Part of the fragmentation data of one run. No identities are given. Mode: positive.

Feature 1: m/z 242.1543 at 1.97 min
70.0670 95
84.0828 17
86.0984 100
102.0935 19
107.0513 20
110.0735 14
116.0729 12
120.0831 18
129.1046 20
136.0643 56
136.0780 99
146.0626 18
181.1003 15
188.0739 17

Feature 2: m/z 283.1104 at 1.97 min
70.0671 95
84.0828 19
86.0985 19
98.0622 14
102.0935 21
107.0514 23
110.0736 13
120.0832 14
129.1047 21
136.0644 69
136.0781 100
155.0843 12
203.1063 11
261.1279 54

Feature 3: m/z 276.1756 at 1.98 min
70.0670 94
84.0828 14
86.0984 34
98.0621 14
102.0935 18
107.0513 23
110.0735 12
120.0831 13
129.1046 16
136.0643 41
136.0780 100
155.0842 14
261.1277 59
262.1313 8

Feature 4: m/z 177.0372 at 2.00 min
70.0669 45
72.0825 8
86.0983 32
98.9773 97
116.9880 41
118.0672 18
119.0210 9
132.9604 12
136.0640 22
136.0778 27
144.0831 21
146.0623 100
147.0656 9
169.0998 8

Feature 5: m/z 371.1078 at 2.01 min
70.0671 100
72.0828 13
73.0488 26
84.0829 41
86.0985 24
91.0595 28
110.0736 29
129.1048 54
130.0677 14
136.0783 84
203.1064 34
215.1430 20
229.1588 26
285.0147 21

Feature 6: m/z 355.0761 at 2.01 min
70.0671 100
73.0488 24
84.0829 45
86.0985 27
91.0595 24
102.0936 19
110.0736 31
129.1048 52
130.0676 25
136.0782 74
149.0261 18
203.1064 47
229.1588 32
285.0146 19

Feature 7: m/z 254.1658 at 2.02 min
70.0671 100
84.0828 16
86.0985 47
98.0622 13
107.0514 21
110.0735 16
120.0832 17
129.1047 16
136.0643 66
136.0781 88
155.0843 13
203.1062 17
229.1587 12
235.1229 14

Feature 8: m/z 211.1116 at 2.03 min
70.0669 53
72.0826 7
86.0983 26
98.9773 17
118.0673 24
136.0641 22
136.0779 35
144.0832 21
146.0624 100
147.0657 9
181.1001 9
188.0736 51
195.1160 8
197.1316 15

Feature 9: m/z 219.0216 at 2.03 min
70.0670 37
86.0984 16
98.9774 7
118.0674 33
120.0830 5
136.0642 17
136.0780 22
144.0833 21
146.0625 100
147.0658 8
170.0629 8
181.1002 5
188.0738 40
197.1318 9

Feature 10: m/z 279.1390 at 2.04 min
70.0671 100
84.0828 16
86.0985 18
98.0622 14
107.0514 23
110.0735 16
120.0832 14
129.1047 16
136.0643 50
136.0781 86
155.0843 14
203.1062 15
229.1586 11
261.1278 57

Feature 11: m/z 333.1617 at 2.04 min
70.0671 100
72.0828 16
73.0488 21
84.0829 46
86.0986 33
91.0595 20
110.0737 34
129.1048 44
130.0677 30
136.0644 60
136.0783 44
149.0261 18
203.1064 46
229.1588 28

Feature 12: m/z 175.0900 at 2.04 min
70.0669 38
72.0826 7
86.0983 20
98.9773 85
116.9880 38
118.0672 19
119.0210 8
132.9604 11
136.0640 19
136.0779 22
144.0831 23
146.0623 100
147.0656 10
169.0998 7

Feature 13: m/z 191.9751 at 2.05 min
70.0670 55
72.0826 10
86.0984 25
98.9774 56
116.9881 23
118.0673 19
132.9606 10
136.0641 23
136.0780 30
144.0832 21
146.0625 100
147.0658 9
181.1002 9
188.0737 56

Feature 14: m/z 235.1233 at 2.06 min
70.0670 100
72.0827 12
84.0828 12
86.0984 38
107.0513 16
116.0729 12
120.0831 14
136.0643 54
136.0780 70
146.0626 25
155.0842 13
188.0739 29
197.1319 15
203.1061 19

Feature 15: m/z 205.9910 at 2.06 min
70.0669 33
86.0983 17
98.9773 17
116.9881 8
118.0673 19
136.0641 16
136.0779 21
144.0832 21
146.0624 100
147.0657 12
170.0628 7
188.0736 50
197.1316 11
203.1059 8

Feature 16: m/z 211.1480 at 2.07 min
70.0669 59
72.0826 9
86.0984 22
98.9774 19
118.0673 24
136.0641 24
136.0779 35
144.0832 21
146.0624 100
147.0657 9
181.1001 9
188.0737 45
197.1317 14
203.1059 9

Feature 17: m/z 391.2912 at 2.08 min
70.0671 100
72.0828 10
73.0488 20
84.0829 39
86.0985 19
91.0595 21
110.0736 27
129.1048 34
136.0782 28
149.0261 11
203.1064 51
229.1588 31
244.1336 10
285.0146 15

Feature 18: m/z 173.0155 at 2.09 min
70.0669 33
72.0825 7
86.0983 17
98.9773 79
116.9880 36
118.0672 17
119.0210 7
132.9604 10
136.0640 16
136.0778 18
144.0831 23
144.9998 6
146.0623 100
147.0656 9

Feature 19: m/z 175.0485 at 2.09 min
70.0669 38
72.0825 8
86.0982 17
98.9772 82
116.9879 40
118.0671 21
119.0209 9
132.9604 11
136.0639 19
136.0778 21
144.0830 22
146.0622 100
147.0655 10
150.9711 7

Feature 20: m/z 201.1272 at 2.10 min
70.0669 58
72.0826 11
86.0983 25
98.9773 32
116.9880 15
118.0672 21
132.9605 11
136.0641 26
136.0779 32
144.0831 22
146.0623 100
181.1000 11
188.0736 53
197.1316 23

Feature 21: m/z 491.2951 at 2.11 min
70.0671 100
72.0828 5
84.0829 15
86.0986 12
110.0736 13
120.0833 4
129.1048 18
136.0644 11
136.0783 16
203.1064 37
207.1167 5
229.1589 26
244.1336 11
244.1699 4

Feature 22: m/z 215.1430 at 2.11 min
70.0669 49
72.0826 8
86.0983 19
98.9773 13
118.0673 24
136.0641 23
136.0779 31
144.0832 21
146.0624 100
147.0657 11
181.1001 7
188.0736 43
197.1316 14
203.1059 9

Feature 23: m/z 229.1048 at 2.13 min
70.0670 100
72.0826 14
84.0827 12
86.0984 29
98.0621 12
107.0512 13
120.0830 12
136.0642 37
136.0780 68
146.0625 26
155.0841 12
188.0738 26
197.1318 22
203.1060 18

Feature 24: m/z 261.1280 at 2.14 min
70.0671 100
84.0828 15
86.0985 25
98.0622 13
107.0513 21
110.0735 12
116.0729 11
120.0832 14
129.1047 14
136.0643 34
136.0781 84
155.0843 14
203.1062 20
261.1278 81

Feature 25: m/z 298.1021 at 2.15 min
70.0671 100
84.0828 18
86.0985 13
98.0622 15
107.0514 22
110.0736 11
116.0730 7
120.0832 8
129.1047 13
136.0644 31
136.0782 62
155.0844 10
203.1063 12
261.1278 25

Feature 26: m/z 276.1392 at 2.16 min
70.0670 100
84.0828 15
86.0984 16
98.0622 15
107.0513 23
110.0735 12
116.0729 8
120.0831 12
129.1046 12
136.0643 30
136.0780 75
155.0842 13
203.1062 10
261.1277 57

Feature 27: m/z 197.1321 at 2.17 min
70.0669 36
86.0983 16
98.9773 30
116.9880 13
118.0672 19
132.9605 8
136.0640 16
136.0779 23
144.0831 20
146.0623 100
147.0656 9
170.0627 8
188.0735 56
197.1315 10

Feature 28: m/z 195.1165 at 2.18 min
70.0669 49
72.0826 9
86.0983 21
98.9773 42
116.9881 18
118.0673 21
132.9605 7
136.0641 16
136.0779 27
144.0832 21
146.0624 100
147.0657 9
181.1001 7
188.0736 57

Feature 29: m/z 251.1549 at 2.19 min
70.0670 100
72.0827 11
84.0828 16
86.0984 29
98.0621 12
107.0513 17
110.0735 11
116.0729 12
120.0831 13
129.1046 13
136.0643 41
136.0780 69
141.1047 10
155.0842 12

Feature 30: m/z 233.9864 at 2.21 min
70.0670 100
72.0826 16
84.0828 12
86.0984 35
98.0621 13
107.0513 14
120.0831 12
136.0642 37
136.0780 58
141.1046 11
146.0625 17
155.0842 11
188.0739 21
197.1319 26

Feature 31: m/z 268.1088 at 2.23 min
70.0670 100
72.0827 11
84.0828 18
86.0984 26
98.0622 13
107.0513 20
110.0735 15
116.0729 12
120.0831 13
129.1047 14
136.0643 53
136.0781 75
155.0843 12
261.1277 59

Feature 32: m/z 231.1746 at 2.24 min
70.0670 100
72.0826 16
84.0827 13
86.0984 39
98.0621 13
107.0512 15
116.0728 12
120.0830 13
129.1045 12
136.0642 41
136.0780 69
146.0625 17
188.0738 18
197.1318 18

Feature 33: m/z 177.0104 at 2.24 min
70.0668 46
72.0825 12
86.0982 22
98.9772 100
116.0726 8
116.9879 44
118.0671 20
119.0209 9
132.9604 13
136.0639 19
136.0778 26
144.0830 23
146.0622 100
147.0655 10

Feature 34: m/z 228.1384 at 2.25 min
70.0670 100
72.0826 20
84.0827 12
86.0984 35
98.0621 12
107.0512 12
118.0673 23
136.0641 31
136.0779 59
144.0832 15
146.0625 66
147.0658 15
188.0737 38
197.1317 31

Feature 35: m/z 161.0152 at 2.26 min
70.0669 32
72.0825 8
86.0983 17
98.9773 100
116.9880 39
118.0672 12
119.0210 7
130.0672 6
132.9604 11
136.0639 18
136.0778 17
144.0830 21
146.0623 83
147.0656 8

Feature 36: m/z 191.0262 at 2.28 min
70.0669 53
72.0826 13
86.0983 28
98.9773 60
116.9880 28
118.0672 17
132.9604 11
136.0640 22
136.0779 30
144.0831 21
146.0623 100
147.0656 10
181.1000 10
188.0735 61

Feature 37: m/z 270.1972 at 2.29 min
70.0670 100
84.0828 18
86.0984 26
98.0622 14
107.0513 21
110.0735 18
116.0729 14
120.0831 16
129.1046 15
136.0643 51
136.0781 70
211.1478 13
261.1277 54
270.1970 15

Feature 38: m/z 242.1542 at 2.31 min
70.0670 100
72.0827 15
84.0828 15
86.0984 41
107.0513 17
110.0735 15
116.0729 16
120.0831 18
129.1046 13
136.0642 39
136.0780 72
141.1046 17
146.0626 18
188.0738 18

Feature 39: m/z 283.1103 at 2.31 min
70.0670 100
84.0828 18
86.0984 19
98.0622 15
107.0513 23
110.0735 16
120.0831 12
129.1046 15
136.0643 44
136.0780 71
155.0842 12
211.1477 14
261.1277 51
270.1969 15

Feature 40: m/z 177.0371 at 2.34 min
70.0669 44
72.0825 10
86.0983 21
98.9773 94
116.9880 38
118.0672 17
119.0210 8
132.9604 11
136.0640 15
136.0778 23
141.1044 7
144.0830 22
146.0623 100
147.0656 10

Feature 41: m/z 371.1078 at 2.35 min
70.0671 100
72.0828 13
73.0488 21
84.0829 48
86.0985 28
91.0595 20
110.0736 36
129.1048 46
136.0643 15
136.0782 13
149.0261 13
229.1588 30
244.1335 14
285.0147 16

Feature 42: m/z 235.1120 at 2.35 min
70.0670 100
72.0826 12
86.0984 34
98.0621 13
107.0512 15
116.0728 13
120.0830 16
136.0642 41
136.0780 69
141.1046 16
146.0625 26
188.0738 28
197.1318 19
211.1476 14

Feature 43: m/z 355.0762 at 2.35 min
70.0671 100
72.0828 15
73.0488 19
84.0829 48
86.0985 30
91.0596 20
110.0736 36
129.1048 46
136.0644 15
136.0783 16
149.0261 17
229.1588 36
244.1336 16
285.0147 16

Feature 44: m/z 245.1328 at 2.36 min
70.0670 100
84.0828 13
86.0984 29
98.0622 11
107.0513 18
110.0735 10
116.0729 12
120.0831 13
129.1046 10
136.0643 30
136.0781 73
141.1047 12
146.0626 13
155.0842 11

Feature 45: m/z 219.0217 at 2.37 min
70.0669 34
72.0826 6
86.0983 13
98.9773 5
116.0727 5
118.0672 31
136.0641 13
136.0779 21
144.0831 21
146.0623 100
147.0656 8
170.0628 7
188.0736 39
197.1316 11

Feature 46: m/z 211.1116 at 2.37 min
70.0669 51
72.0826 9
86.0983 20
98.9773 18
118.0672 24
136.0641 18
136.0779 32
141.1045 10
144.0831 22
146.0623 100
147.0656 9
181.1000 10
188.0736 50
197.1316 20

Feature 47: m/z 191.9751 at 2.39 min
70.0669 47
72.0826 10
86.0983 21
98.9773 47
116.9880 19
118.0672 18
132.9605 10
136.0640 19
136.0779 28
144.0831 21
146.0623 100
147.0656 9
181.1000 9
188.0736 59

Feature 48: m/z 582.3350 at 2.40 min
70.0672 100
72.0828 10
84.0829 24
86.0986 15
110.0737 18
129.1048 60
136.0644 27
136.0783 8
215.1431 11
229.1589 23
244.1337 20
245.1178 8
250.1208 8
582.3352 12

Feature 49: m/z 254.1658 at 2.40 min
70.0670 100
84.0828 16
86.0984 37
98.0621 13
107.0513 20
110.0735 14
116.0728 13
120.0831 14
129.1046 14
136.0642 50
136.0780 76
155.0842 14
211.1477 30
229.1585 12

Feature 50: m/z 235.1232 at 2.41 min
70.0670 100
72.0827 12
86.0984 34
98.0621 12
107.0513 15
116.0729 13
120.0831 13
136.0643 37
136.0781 59
141.1047 17
146.0626 22
188.0739 23
197.1319 13
211.1476 15

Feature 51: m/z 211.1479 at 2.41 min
70.0669 53
72.0826 9
86.0983 21
98.9773 18
118.0673 22
136.0641 17
136.0779 30
141.1046 10
144.0832 21
146.0624 100
147.0657 9
181.1001 9
188.0736 49
197.1316 19

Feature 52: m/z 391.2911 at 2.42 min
70.0671 100
72.0828 11
73.0488 24
84.0829 44
86.0985 25
91.0596 26
110.0736 32
129.1048 49
136.0783 13
149.0261 13
215.1430 12
229.1588 37
244.1336 18
285.0146 17

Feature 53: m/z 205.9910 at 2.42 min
70.0669 30
86.0983 14
98.9773 15
118.0673 20
136.0641 12
136.0779 19
141.1046 7
144.0831 21
146.0623 100
147.0656 12
170.0628 7
181.1001 7
188.0736 49
197.1316 14

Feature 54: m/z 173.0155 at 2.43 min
70.0669 28
72.0825 6
86.0983 15
98.9773 70
116.9880 26
118.0672 15
132.9604 8
136.0640 11
136.0778 16
141.1045 7
144.0831 23
146.0623 100
147.0656 10
170.0627 6

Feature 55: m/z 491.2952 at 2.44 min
70.0671 100
72.0828 10
84.0465 7
84.0829 22
86.0986 19
110.0736 18
129.1048 43
136.0644 14
136.0783 10
147.0792 8
215.1430 10
229.1589 41
244.1337 26
244.1698 7

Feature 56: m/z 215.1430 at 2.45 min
70.0669 40
72.0826 7
86.0983 15
98.9773 11
118.0672 23
136.0641 15
136.0779 24
141.1045 9
144.0831 21
146.0623 100
147.0656 11
188.0735 44
197.1315 17
211.1473 8

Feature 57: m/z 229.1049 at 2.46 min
70.0669 100
72.0826 17
86.0984 34
98.0621 13
107.0512 14
116.0728 13
136.0642 35
136.0779 68
141.1046 19
146.0625 33
169.1364 13
188.0737 37
197.1317 35
211.1475 15

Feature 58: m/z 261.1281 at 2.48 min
70.0670 100
84.0828 11
86.0985 29
98.0622 15
107.0513 21
110.0735 10
116.0729 13
120.0831 13
129.1047 11
136.0643 29
136.0781 79
155.0843 14
211.1478 18
261.1278 79

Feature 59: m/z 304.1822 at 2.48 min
70.0670 100
84.0828 15
86.0984 17
98.0622 19
107.0514 29
110.0735 11
116.0729 12
129.1047 15
136.0643 48
136.0781 73
155.0843 12
211.1478 31
261.1278 33
270.1969 29

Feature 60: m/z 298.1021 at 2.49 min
70.0670 100
84.0828 15
86.0985 18
98.0622 19
107.0514 26
110.0735 13
116.0729 10
129.1046 13
136.0643 35
136.0781 68
155.0843 13
211.1478 23
261.1277 36
270.1969 20

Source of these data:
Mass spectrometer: Q Exactive
Preparation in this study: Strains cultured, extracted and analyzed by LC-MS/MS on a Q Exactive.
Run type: pooled QC
Study: Tiny Earth JGI strains Batch 1
